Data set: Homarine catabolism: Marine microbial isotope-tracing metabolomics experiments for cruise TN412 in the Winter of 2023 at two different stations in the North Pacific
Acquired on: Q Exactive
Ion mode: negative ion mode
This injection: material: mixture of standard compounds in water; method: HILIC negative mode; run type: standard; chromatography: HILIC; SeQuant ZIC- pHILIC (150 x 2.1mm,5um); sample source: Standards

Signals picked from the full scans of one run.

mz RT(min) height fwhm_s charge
112.039 0.08 4.7e5 3 -
100.039 0.08 4.1e5 7 -
117.020 0.08 3.7e5 3 -
154.061 0.08 3.5e5 3 -
124.015 0.08 3.4e5 4 -
87.019 0.08 2.6e5 3 -
88.003 0.08 2.6e5 7 -
112.998 0.08 2.4e5 5 -
92.995 0.08 1.6e5 4 -
99.008 0.08 1.2e5 4 -
68.995 0.09 5.1e5 5 -
98.955 0.09 8.6e4 4 -
63.991 0.09 5.7e4 4 -
108.019 0.13 5.2e5 13 -
135.944 0.13 4.1e5 12 -
137.940 0.13 1.9e5 6 -
139.062 0.13 9.9e4 16 -
164.057 0.13 8.8e4 13 -
105.032 0.13 6.3e4 9 -
140.977 0.14 5.3e5 11 -
206.950 0.14 5.0e5 14 -
144.975 0.14 4.6e5 23 -
184.967 0.14 4.1e5 23 -
546.825 0.14 3.1e5 9 -
96.987 0.14 2.9e5 15 -
94.040 0.14 2.6e5 7 -
312.915 0.14 2.3e5 14 -
559.814 0.14 2.3e5 6 -
314.900 0.14 1.5e5 7 -
579.811 0.14 1.5e5 6 -
665.780 0.14 1.5e5 20 -
119.035 0.14 1.3e5 16 -
453.850 0.14 9.9e4 9 -
296.908 0.14 7.9e4 11 -
377.983 0.14 7.0e4 12 -
134.071 0.16 4.8e5 24 -
122.071 0.16 1.7e5 25 -
119.048 0.16 1.4e5 9 -
215.105 0.16 1.0e5 26 -
152.082 0.16 9.7e4 10 -
